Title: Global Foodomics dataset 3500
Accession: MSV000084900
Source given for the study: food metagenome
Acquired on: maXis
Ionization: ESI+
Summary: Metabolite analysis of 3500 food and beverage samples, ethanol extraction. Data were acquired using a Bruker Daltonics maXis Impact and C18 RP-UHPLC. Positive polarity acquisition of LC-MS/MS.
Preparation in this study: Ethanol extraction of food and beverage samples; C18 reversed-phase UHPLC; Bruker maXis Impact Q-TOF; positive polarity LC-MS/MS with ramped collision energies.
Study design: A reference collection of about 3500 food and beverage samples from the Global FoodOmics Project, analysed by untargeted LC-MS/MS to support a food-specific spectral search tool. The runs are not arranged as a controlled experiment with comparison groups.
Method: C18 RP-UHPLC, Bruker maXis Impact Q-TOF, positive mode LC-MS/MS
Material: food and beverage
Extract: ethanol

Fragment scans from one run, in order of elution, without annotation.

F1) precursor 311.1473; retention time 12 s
84.960 | 72; 98.977 | 14; 124.940 | 16; 126.972 | 16; 128.970 | 14; 138.972 | 20; 142.951 | 12; 154.949 | 27; 154.966 | 32; 162.994 | 19; 163.994 | 10; 170.946 | 18; 172.980 | 13; 178.953 | 29; 181.992 | 10; 182.963 | 74; 183.962 | 26; 184.959 | 25; 188.957 | 11; 190.989 | 26; 192.986 | 11; 198.941 | 100; 199.939 | 16; 200.973 | 37; 201.974 | 15; 202.969 | 33; 212.959 | 23; 216.951 | 71; 218.983 | 62; 219.982 | 17; 220.986 | 23; 222.944 | 15; 224.943 | 10; 234.963 | 38; 240.954 | 21; 258.963 | 12

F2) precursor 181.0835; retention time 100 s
77.039 | 40; 81.036 | 5; 97.970 | 8; 105.033 | 100; 106.037 | 11; 107.050 | 7; 113.963 | 8; 118.946 | 7; 123.082 | 32; 124.085 | 6

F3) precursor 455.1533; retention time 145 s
139.003 | 4; 179.100 | 5; 267.120 | 17; 267.165 | 4; 269.139 | 5; 455.151 | 100

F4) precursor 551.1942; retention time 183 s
129.103 | 3; 139.007 | 5; 161.094 | 3; 267.120 | 4; 269.134 | 3; 281.132 | 3; 293.135 | 5; 295.115 | 3; 329.075 | 3; 351.171 | 3; 365.105 | 11; 407.154 | 8; 489.191 | 22; 490.198 | 5; 533.175 | 4; 551.196 | 100

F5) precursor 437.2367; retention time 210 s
110.072 | 2; 120.079 | 2; 129.102 | 2; 147.080 | 2; 157.017 | 2; 181.052 | 2; 197.064 | 2; 239.089 | 3; 251.128 | 2; 253.141 | 3; 267.065 | 2; 267.117 | 3; 279.123 | 2; 281.102 | 2; 437.236 | 100

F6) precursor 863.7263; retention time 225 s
70.067 | 9; 72.083 | 5; 129.102 | 9; 130.106 | 4; 141.064 | 4; 147.112 | 6; 158.093 | 41; 159.091 | 5; 169.135 | 5; 183.149 | 54; 184.151 | 11; 186.087 | 100; 187.091 | 15; 197.131 | 5; 199.107 | 4; 211.143 | 49; 212.138 | 7; 226.118 | 10; 240.135 | 5; 245.075 | 4; 257.161 | 5; 268.129 | 10; 275.206 | 7; 285.156 | 80; 286.159 | 10; 287.167 | 4; 294.180 | 6; 312.193 | 21; 331.167 | 5; 355.165 | 5; 426.237 | 6; 454.228 | 7; 523.333 | 5; 567.317 | 7; 607.271 | 4; 643.411 | 5

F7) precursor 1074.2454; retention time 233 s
70.066 | 3; 129.102 | 13; 141.065 | 6; 158.093 | 31; 183.150 | 22; 184.154 | 2; 186.088 | 66; 187.089 | 6; 211.145 | 17; 212.140 | 3; 226.120 | 10; 230.149 | 7; 257.162 | 14; 267.146 | 8; 268.130 | 9; 268.165 | 4; 269.135 | 4; 274.092 | 3; 275.210 | 7; 285.157 | 100; 286.157 | 13; 292.097 | 2; 294.182 | 3; 312.194 | 19; 313.196 | 4; 376.257 | 3; 382.216 | 3; 523.317 | 5; 524.323 | 2; 978.712 | 4; 978.950 | 4; 1002.703 | 4; 1002.972 | 4; 1003.208 | 12; 1003.448 | 5; 1003.954 | 3

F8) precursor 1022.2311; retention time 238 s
70.066 | 3; 72.082 | 3; 129.101 | 4; 141.065 | 5; 147.114 | 3; 158.094 | 32; 159.090 | 3; 183.149 | 27; 184.151 | 3; 186.088 | 82; 187.089 | 5; 204.087 | 5; 211.146 | 19; 212.150 | 3; 221.130 | 4; 226.120 | 10; 248.164 | 11; 249.122 | 3; 249.165 | 3; 257.161 | 15; 267.145 | 6; 268.130 | 8; 268.166 | 4; 274.093 | 6; 285.157 | 100; 286.157 | 13; 292.108 | 3; 312.194 | 23; 313.201 | 4; 330.177 | 4; 395.232 | 10; 811.420 | 3; 926.937 | 4; 950.934 | 7; 951.186 | 6; 951.442 | 5

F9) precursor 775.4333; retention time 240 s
70.068 | 1; 115.084 | 1; 120.081 | 1; 129.103 | 1; 137.060 | 1; 145.050 | 1; 186.085 | 1; 197.079 | 1; 199.104 | 1; 203.084 | 1; 204.087 | 1; 226.121 | 1; 245.069 | 1; 249.064 | 1; 255.079 | 1; 283.121 | 1; 309.044 | 1; 379.167 | 1; 423.225 | 1; 431.181 | 1; 775.432 | 100

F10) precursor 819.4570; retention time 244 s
84.082 | 1; 86.097 | 1; 129.102 | 2; 145.051 | 1; 158.096 | 1; 179.070 | 1; 183.075 | 1; 183.146 | 1; 186.090 | 1; 240.135 | 1; 267.092 | 1; 283.116 | 2; 285.149 | 1; 365.145 | 1; 529.182 | 1; 627.634 | 1; 819.458 | 100

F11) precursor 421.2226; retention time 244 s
81.073 | 10; 85.030 | 13; 111.043 | 9; 120.080 | 9; 129.102 | 23; 133.088 | 8; 165.054 | 10; 179.068 | 9; 215.064 | 11; 223.093 | 15; 237.109 | 19; 239.086 | 14; 239.148 | 10; 251.094 | 9; 256.162 | 9; 279.122 | 9; 305.157 | 9; 362.192 | 12; 393.210 | 12; 405.215 | 13; 418.713 | 14; 419.223 | 14; 421.223 | 100

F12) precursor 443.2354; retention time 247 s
120.084 | 5; 123.042 | 11; 137.102 | 5; 139.071 | 8; 167.000 | 4; 186.093 | 5; 189.044 | 4; 209.079 | 4; 219.048 | 4; 223.096 | 9; 233.066 | 6; 237.108 | 5; 261.134 | 5; 267.114 | 4; 269.144 | 3; 277.097 | 5; 283.109 | 8; 305.161 | 8; 308.109 | 5; 349.184 | 15; 350.188 | 4; 393.213 | 9; 405.214 | 5; 418.216 | 10; 437.238 | 7; 440.226 | 38; 440.731 | 15; 441.238 | 8; 443.236 | 100

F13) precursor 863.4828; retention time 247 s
84.046 | 3; 86.098 | 4; 102.055 | 2; 126.055 | 2; 129.101 | 3; 133.055 | 2; 154.054 | 2; 158.091 | 3; 183.148 | 6; 186.089 | 5; 201.121 | 2; 209.079 | 2; 211.143 | 3; 226.119 | 2; 239.090 | 2; 243.131 | 3; 253.112 | 2; 285.154 | 2; 300.121 | 2; 301.148 | 2; 355.151 | 2; 454.134 | 2; 471.213 | 3; 499.227 | 2; 529.256 | 2; 627.349 | 2; 675.356 | 2; 812.371 | 2; 863.482 | 100

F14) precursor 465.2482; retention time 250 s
84.081 | 3; 123.046 | 3; 129.104 | 5; 136.075 | 3; 139.007 | 6; 145.017 | 4; 147.045 | 3; 151.040 | 3; 153.024 | 3; 157.019 | 5; 163.110 | 3; 207.058 | 3; 233.072 | 5; 237.106 | 3; 267.124 | 5; 277.099 | 4; 279.115 | 3; 301.071 | 19; 303.076 | 3; 305.156 | 4; 345.174 | 3; 349.184 | 10; 361.186 | 3; 379.217 | 3; 393.207 | 6; 406.216 | 3; 407.231 | 3; 437.236 | 5; 440.227 | 4; 449.233 | 8; 462.239 | 37; 462.741 | 23; 463.243 | 6; 463.739 | 6; 465.247 | 100

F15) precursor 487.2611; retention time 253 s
123.044 | 8; 129.105 | 5; 133.100 | 5; 138.065 | 6; 147.043 | 19; 148.047 | 5; 151.076 | 5; 181.082 | 5; 193.120 | 6; 195.098 | 7; 197.078 | 7; 209.019 | 8; 209.077 | 14; 213.041 | 5; 223.093 | 7; 255.120 | 6; 269.132 | 7; 281.134 | 5; 325.161 | 10; 329.160 | 4; 341.159 | 6; 393.210 | 7; 449.234 | 7; 484.253 | 16; 484.754 | 6; 485.253 | 7; 487.259 | 100

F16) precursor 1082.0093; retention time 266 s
86.097 | 4; 121.029 | 6; 126.055 | 22; 138.055 | 10; 144.065 | 10; 167.034 | 14; 168.065 | 6; 179.034 | 6; 186.076 | 23; 187.078 | 3; 189.124 | 4; 196.061 | 3; 197.044 | 10; 199.109 | 3; 203.085 | 6; 204.087 | 49; 205.090 | 4; 214.070 | 5; 215.054 | 5; 232.081 | 4; 256.081 | 9; 274.092 | 100; 275.096 | 14; 292.102 | 44; 293.106 | 5; 316.101 | 6; 329.182 | 3; 366.139 | 7; 495.182 | 16; 496.183 | 3; 657.233 | 7; 708.052 | 3; 797.931 | 3; 798.433 | 3; 860.120 | 3; 860.454 | 4

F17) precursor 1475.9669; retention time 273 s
86.097 | 10; 121.028 | 13; 126.056 | 16; 133.060 | 7; 144.064 | 15; 167.032 | 9; 168.065 | 7; 186.076 | 32; 189.123 | 7; 197.045 | 17; 203.088 | 11; 204.086 | 64; 205.088 | 14; 215.053 | 7; 228.134 | 8; 246.145 | 11; 256.076 | 10; 274.092 | 100; 292.101 | 42; 316.104 | 17; 324.154 | 14; 326.170 | 7; 340.189 | 7; 366.139 | 18; 437.238 | 14; 472.241 | 10; 478.252 | 6; 495.182 | 20; 551.284 | 7; 569.290 | 67; 570.297 | 28; 571.293 | 10; 656.324 | 18; 657.237 | 7; 797.939 | 9; 1290.194 | 12

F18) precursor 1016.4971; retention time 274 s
72.081 | 37; 86.097 | 81; 118.086 | 41; 171.076 | 59; 171.112 | 47; 173.091 | 34; 187.071 | 40; 189.123 | 100; 198.086 | 45; 199.108 | 56; 203.083 | 96; 204.087 | 43; 216.098 | 57; 227.102 | 53; 228.134 | 46; 243.134 | 38; 268.129 | 44; 274.092 | 63; 300.154 | 43; 311.172 | 52; 316.167 | 49; 324.157 | 61; 326.169 | 46; 329.183 | 53; 345.140 | 33; 369.173 | 44; 387.188 | 37; 443.711 | 34; 500.234 | 44; 540.288 | 40; 540.793 | 36; 599.307 | 38; 652.327 | 35; 739.397 | 35; 798.433 | 34; 879.459 | 40

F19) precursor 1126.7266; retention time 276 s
86.097 | 63; 171.076 | 42; 171.112 | 38; 173.092 | 46; 189.123 | 53; 199.107 | 56; 203.085 | 100; 227.103 | 43; 228.135 | 37; 272.123 | 35; 274.094 | 63; 311.172 | 41; 316.168 | 54; 324.156 | 40; 329.182 | 48; 377.202 | 36; 387.188 | 36; 437.239 | 40; 478.250 | 52; 540.288 | 43; 660.843 | 38; 701.715 | 43; 702.049 | 56; 707.715 | 47; 708.049 | 58; 708.383 | 48; 751.393 | 39; 797.935 | 55; 798.434 | 67; 860.122 | 64; 860.455 | 83; 860.789 | 79; 861.125 | 35; 879.456 | 36; 978.525 | 36; 1061.572 | 35

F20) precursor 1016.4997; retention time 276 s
86.097 | 92; 171.075 | 54; 171.112 | 59; 173.090 | 42; 181.098 | 35; 189.123 | 62; 198.086 | 46; 199.108 | 76; 203.085 | 100; 204.087 | 48; 215.137 | 35; 216.100 | 36; 227.102 | 53; 228.134 | 55; 250.117 | 37; 272.125 | 50; 274.094 | 63; 311.173 | 43; 316.169 | 61; 324.155 | 57; 329.180 | 62; 369.180 | 43; 429.194 | 38; 437.236 | 42; 500.236 | 51; 540.288 | 39; 652.326 | 36; 701.710 | 36; 702.378 | 40; 707.712 | 38; 708.051 | 44; 708.387 | 35; 798.433 | 38; 860.454 | 46; 879.457 | 36; 978.518 | 34

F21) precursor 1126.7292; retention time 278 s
86.097 | 49; 171.076 | 41; 173.092 | 55; 189.122 | 51; 199.107 | 53; 203.085 | 95; 204.086 | 48; 227.103 | 40; 274.094 | 79; 311.174 | 39; 316.167 | 60; 324.155 | 52; 329.181 | 48; 369.175 | 38; 437.238 | 37; 478.251 | 48; 500.236 | 45; 540.289 | 39; 652.330 | 36; 660.841 | 48; 701.712 | 51; 702.047 | 60; 702.377 | 43; 705.379 | 36; 707.717 | 53; 708.051 | 66; 708.384 | 54; 769.425 | 45; 797.933 | 52; 798.433 | 76; 860.120 | 87; 860.455 | 100; 860.788 | 83; 861.122 | 40; 879.457 | 42; 1061.569 | 45

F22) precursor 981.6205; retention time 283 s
86.097 | 100; 102.055 | 38; 118.085 | 51; 171.076 | 49; 171.113 | 56; 173.092 | 42; 181.096 | 49; 189.124 | 75; 198.086 | 44; 199.108 | 95; 201.124 | 40; 203.084 | 94; 204.086 | 54; 216.098 | 40; 227.103 | 46; 228.134 | 40; 243.127 | 36; 272.123 | 34; 274.094 | 89; 292.101 | 35; 311.171 | 45; 316.167 | 36; 324.155 | 77; 329.182 | 45; 343.163 | 33; 369.177 | 44; 437.241 | 41; 442.231 | 35; 500.234 | 39; 540.291 | 38; 701.715 | 33; 707.714 | 37; 708.053 | 36; 739.400 | 33; 797.932 | 44; 798.438 | 54

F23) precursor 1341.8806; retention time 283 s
126.055 | 26; 138.057 | 19; 144.067 | 17; 168.068 | 16; 173.091 | 19; 186.076 | 38; 189.123 | 26; 197.045 | 15; 199.106 | 12; 203.085 | 19; 204.087 | 69; 227.103 | 19; 274.092 | 100; 275.095 | 14; 290.171 | 19; 292.102 | 51; 326.172 | 23; 329.184 | 12; 366.140 | 21; 377.198 | 15; 437.239 | 14; 478.249 | 33; 495.179 | 14; 500.232 | 14; 540.293 | 27; 551.281 | 13; 577.318 | 15; 625.329 | 14; 660.838 | 27; 661.338 | 23; 705.379 | 21; 797.938 | 12; 879.457 | 16; 880.451 | 13; 978.521 | 13; 1290.174 | 17

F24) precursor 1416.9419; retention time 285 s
121.027 | 8; 126.054 | 32; 138.055 | 18; 144.065 | 13; 167.032 | 18; 168.065 | 10; 173.094 | 10; 179.032 | 11; 186.075 | 30; 189.124 | 11; 197.042 | 8; 204.086 | 77; 242.116 | 8; 274.092 | 100; 275.096 | 15; 290.169 | 12; 292.102 | 55; 293.105 | 9; 311.173 | 8; 316.102 | 8; 329.180 | 12; 366.137 | 11; 411.184 | 10; 437.241 | 8; 442.236 | 11; 472.284 | 11; 478.249 | 12; 495.187 | 25; 579.319 | 8; 657.227 | 10; 660.846 | 9; 705.376 | 8; 739.412 | 9; 848.419 | 9; 862.455 | 8; 1069.549 | 8

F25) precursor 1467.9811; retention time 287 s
86.098 | 14; 126.055 | 8; 138.053 | 6; 144.065 | 7; 167.032 | 6; 186.076 | 12; 203.085 | 7; 204.087 | 31; 227.102 | 10; 246.144 | 12; 274.093 | 41; 275.099 | 7; 292.102 | 25; 324.156 | 12; 340.187 | 6; 366.140 | 12; 409.247 | 10; 437.241 | 19; 472.238 | 9; 478.250 | 5; 495.178 | 7; 524.271 | 7; 551.278 | 5; 552.261 | 6; 569.293 | 100; 570.292 | 30; 571.294 | 8; 656.327 | 21; 657.326 | 12; 698.337 | 7; 785.372 | 6; 797.944 | 7; 1289.680 | 8; 1290.183 | 6; 1290.663 | 7; 1467.983 | 7

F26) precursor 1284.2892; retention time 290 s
86.096 | 5; 121.029 | 5; 126.054 | 21; 138.054 | 6; 144.064 | 9; 167.034 | 13; 171.111 | 4; 179.033 | 6; 186.076 | 23; 189.123 | 6; 197.046 | 12; 203.084 | 6; 204.086 | 51; 205.088 | 6; 215.054 | 5; 256.083 | 11; 274.091 | 100; 275.095 | 11; 290.171 | 5; 292.103 | 40; 293.107 | 6; 296.195 | 5; 366.138 | 11; 478.249 | 8; 495.179 | 17; 496.183 | 4; 625.320 | 4; 638.353 | 6; 657.239 | 6; 660.839 | 5; 661.341 | 4; 705.373 | 6; 797.924 | 5; 798.436 | 6; 860.118 | 5; 860.455 | 6

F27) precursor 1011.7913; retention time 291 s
86.097 | 100; 102.056 | 34; 171.076 | 36; 171.111 | 43; 173.092 | 45; 189.124 | 59; 199.106 | 93; 203.085 | 80; 204.087 | 33; 216.097 | 37; 227.101 | 46; 228.132 | 32; 243.132 | 51; 272.126 | 32; 274.093 | 56; 294.182 | 35; 296.198 | 43; 312.160 | 34; 316.167 | 49; 324.155 | 55; 326.171 | 33; 329.181 | 36; 369.177 | 37; 426.231 | 32; 437.237 | 34; 638.345 | 37; 698.361 | 33; 702.042 | 44; 707.715 | 37; 708.049 | 43; 708.380 | 39; 739.388 | 43; 797.930 | 38; 798.434 | 37; 827.407 | 33; 860.450 | 31

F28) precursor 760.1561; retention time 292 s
70.065 | 58; 72.081 | 45; 84.045 | 43; 86.097 | 97; 118.087 | 43; 129.102 | 56; 136.076 | 61; 171.076 | 55; 171.112 | 57; 175.090 | 62; 181.062 | 32; 181.097 | 51; 187.144 | 36; 189.122 | 36; 197.131 | 33; 198.086 | 37; 199.107 | 83; 201.121 | 34; 203.085 | 100; 215.138 | 34; 216.098 | 39; 217.131 | 39; 226.117 | 44; 227.103 | 74; 229.117 | 31; 243.132 | 36; 245.129 | 45; 294.180 | 32; 312.157 | 33; 324.152 | 44; 327.132 | 33; 329.182 | 44; 340.162 | 30; 342.179 | 33; 399.194 | 30; 441.233 | 32

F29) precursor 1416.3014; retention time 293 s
72.083 | 12; 86.097 | 29; 126.054 | 18; 167.037 | 17; 168.068 | 13; 186.077 | 36; 189.123 | 16; 197.128 | 15; 199.108 | 14; 203.081 | 18; 204.086 | 53; 227.102 | 16; 274.094 | 100; 292.102 | 42; 296.198 | 27; 316.102 | 13; 316.174 | 16; 340.162 | 19; 361.174 | 15; 366.138 | 21; 377.203 | 12; 437.243 | 21; 441.224 | 13; 478.244 | 18; 577.325 | 13; 638.346 | 39; 639.346 | 14; 654.324 | 14; 655.330 | 18; 657.234 | 12; 660.840 | 20; 661.342 | 23; 705.382 | 21; 850.799 | 20; 860.452 | 15; 1290.702 | 16

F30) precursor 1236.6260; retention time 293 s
86.096 | 32; 126.055 | 23; 129.102 | 24; 169.133 | 35; 186.075 | 32; 197.128 | 42; 204.086 | 60; 217.135 | 31; 230.113 | 25; 244.167 | 25; 245.128 | 24; 274.092 | 100; 292.103 | 29; 296.197 | 88; 308.197 | 47; 340.161 | 44; 391.234 | 33; 395.264 | 32; 409.244 | 26; 453.241 | 23; 519.292 | 27; 537.306 | 41; 583.320 | 32; 610.352 | 26; 620.336 | 40; 638.348 | 100; 639.354 | 33; 761.744 | 22; 762.083 | 23; 762.418 | 23; 1032.612 | 23; 1033.610 | 24; 1142.110 | 41; 1142.621 | 63; 1143.118 | 59; 1143.618 | 41

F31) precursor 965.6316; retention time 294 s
70.066 | 44; 86.097 | 100; 171.076 | 49; 171.113 | 51; 173.092 | 41; 181.097 | 34; 189.123 | 62; 198.088 | 35; 199.108 | 60; 203.085 | 96; 204.086 | 35; 215.139 | 33; 216.098 | 40; 227.102 | 49; 228.134 | 38; 243.134 | 31; 274.094 | 61; 311.171 | 42; 316.168 | 36; 324.155 | 48; 326.169 | 30; 329.181 | 43; 369.176 | 31; 441.234 | 32; 512.272 | 30; 540.289 | 30; 701.711 | 41; 702.045 | 42; 702.381 | 34; 707.718 | 48; 708.050 | 43; 708.377 | 43; 739.400 | 29; 797.935 | 30; 798.433 | 39; 860.455 | 38

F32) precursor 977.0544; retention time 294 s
72.081 | 38; 86.097 | 99; 136.076 | 37; 171.077 | 51; 171.113 | 62; 173.091 | 44; 181.097 | 44; 189.123 | 64; 198.087 | 42; 199.108 | 75; 203.085 | 100; 216.098 | 42; 227.102 | 65; 228.134 | 64; 243.134 | 44; 268.129 | 36; 274.094 | 72; 316.168 | 39; 324.156 | 70; 326.170 | 39; 329.182 | 53; 340.162 | 36; 369.178 | 46; 437.242 | 37; 441.235 | 45; 499.262 | 42; 583.324 | 36; 638.341 | 42; 640.351 | 50; 698.357 | 44; 702.043 | 40; 708.365 | 40; 797.928 | 51; 798.439 | 49; 887.110 | 46; 887.445 | 41

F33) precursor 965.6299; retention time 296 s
70.066 | 43; 72.081 | 31; 86.097 | 100; 101.070 | 35; 129.102 | 43; 136.076 | 99; 171.111 | 36; 189.123 | 32; 197.127 | 55; 199.108 | 49; 203.084 | 43; 215.137 | 32; 217.134 | 74; 226.119 | 33; 227.102 | 51; 243.135 | 31; 245.128 | 44; 274.093 | 78; 284.125 | 47; 296.197 | 62; 311.173 | 31; 316.168 | 41; 326.171 | 41; 337.224 | 30; 340.162 | 75; 342.180 | 39; 395.264 | 32; 453.243 | 29; 537.300 | 30; 583.324 | 52; 638.348 | 43; 657.317 | 65; 761.743 | 47; 834.466 | 34; 884.445 | 67; 885.450 | 31

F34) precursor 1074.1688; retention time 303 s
86.097 | 41; 120.081 | 33; 129.102 | 31; 136.076 | 100; 169.135 | 32; 183.150 | 46; 197.128 | 53; 212.103 | 35; 217.133 | 63; 226.118 | 60; 245.128 | 53; 274.091 | 84; 281.124 | 42; 296.196 | 72; 299.135 | 45; 308.199 | 31; 337.224 | 74; 340.161 | 94; 342.178 | 49; 365.217 | 63; 395.264 | 42; 409.245 | 36; 453.243 | 64; 455.267 | 49; 583.323 | 69; 609.340 | 32; 620.336 | 38; 638.352 | 76; 834.473 | 39; 884.448 | 44; 933.543 | 40; 934.542 | 40; 983.511 | 33; 1020.541 | 40; 1032.611 | 72; 1033.614 | 42

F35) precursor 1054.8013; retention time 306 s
86.097 | 61; 101.070 | 46; 120.081 | 46; 136.076 | 100; 169.134 | 33; 183.148 | 36; 197.128 | 47; 204.088 | 30; 217.133 | 55; 226.118 | 47; 227.175 | 30; 231.085 | 47; 245.129 | 62; 274.091 | 64; 284.124 | 37; 292.130 | 30; 296.198 | 65; 337.225 | 40; 340.160 | 66; 342.179 | 33; 365.218 | 41; 399.204 | 31; 455.265 | 33; 583.323 | 52; 647.337 | 36; 657.318 | 51; 761.743 | 39; 762.078 | 49; 762.413 | 30; 828.462 | 30; 828.961 | 35; 884.442 | 73; 983.516 | 66; 984.517 | 32; 1032.606 | 38; 1033.612 | 32

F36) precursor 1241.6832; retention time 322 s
86.096 | 62; 126.053 | 34; 129.102 | 33; 136.076 | 100; 143.117 | 35; 159.092 | 43; 169.135 | 47; 183.149 | 52; 197.129 | 39; 204.086 | 71; 211.142 | 61; 231.167 | 40; 233.127 | 47; 261.123 | 48; 274.092 | 66; 292.128 | 42; 421.172 | 39; 441.306 | 88; 613.805 | 38; 649.322 | 47; 649.819 | 38; 730.951 | 51; 734.372 | 58; 807.911 | 50; 864.451 | 58; 864.959 | 43; 920.997 | 37; 921.498 | 43; 921.993 | 33; 1094.669 | 49; 1131.075 | 48; 1131.569 | 42; 1132.077 | 39; 1151.695 | 100; 1152.701 | 61; 1241.684 | 41

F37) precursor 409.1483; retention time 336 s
113.061 | 4; 123.040 | 5; 125.065 | 5; 127.076 | 6; 137.059 | 5; 137.098 | 5; 149.023 | 50; 149.060 | 4; 155.070 | 35; 157.020 | 5; 177.124 | 4; 179.067 | 4; 179.103 | 7; 193.050 | 100; 193.085 | 4; 194.051 | 10; 207.102 | 4; 209.079 | 9; 223.094 | 5; 237.075 | 45; 237.114 | 4; 238.080 | 7; 253.101 | 5; 279.150 | 5; 281.101 | 52; 282.104 | 6; 365.121 | 8; 407.206 | 8; 409.150 | 28

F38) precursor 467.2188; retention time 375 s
97.064 | 10; 99.045 | 7; 107.087 | 8; 109.101 | 7; 111.081 | 8; 121.063 | 6; 123.044 | 17; 123.080 | 19; 133.100 | 11; 137.057 | 11; 137.097 | 6; 139.007 | 15; 139.075 | 12; 153.054 | 7; 169.088 | 6; 177.091 | 12; 179.067 | 17; 181.083 | 18; 184.071 | 21; 193.083 | 11; 195.097 | 8; 203.106 | 8; 209.079 | 17; 221.110 | 11; 223.132 | 6; 225.108 | 7; 227.094 | 5; 237.109 | 12; 251.123 | 10; 277.138 | 10; 279.123 | 6; 281.123 | 6; 335.183 | 6; 407.166 | 7; 409.218 | 6; 467.224 | 100

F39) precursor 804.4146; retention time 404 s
122.062 | 4; 123.040 | 6; 123.079 | 5; 134.060 | 3; 137.058 | 4; 140.070 | 6; 152.071 | 25; 170.080 | 6; 181.083 | 3; 188.091 | 8; 193.088 | 4; 197.078 | 7; 206.101 | 5; 211.094 | 3; 220.038 | 7; 237.111 | 7; 255.121 | 4; 294.071 | 7; 295.151 | 3; 337.274 | 3; 339.289 | 100; 340.293 | 21; 350.144 | 6; 480.307 | 6; 540.307 | 20; 541.309 | 6; 558.319 | 81; 559.321 | 29; 560.326 | 8; 570.322 | 4; 588.330 | 9; 589.336 | 4; 606.336 | 5; 768.396 | 7; 786.414 | 4; 804.413 | 6

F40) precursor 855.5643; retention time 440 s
97.064 | 1; 121.060 | 1; 123.041 | 2; 123.080 | 2; 137.060 | 1; 153.093 | 1; 181.085 | 2; 193.082 | 1; 195.099 | 1; 197.079 | 1; 209.078 | 1; 211.092 | 1; 223.095 | 1; 237.110 | 1; 251.086 | 1; 251.127 | 1; 253.105 | 1; 253.141 | 1; 255.120 | 1; 267.117 | 2; 267.156 | 1; 281.135 | 1; 283.110 | 1; 291.159 | 1; 293.132 | 1; 295.119 | 1; 311.150 | 1; 341.159 | 1; 367.163 | 1; 401.182 | 1; 415.194 | 1; 441.205 | 1; 457.249 | 1; 853.385 | 1; 853.440 | 1; 855.565 | 100
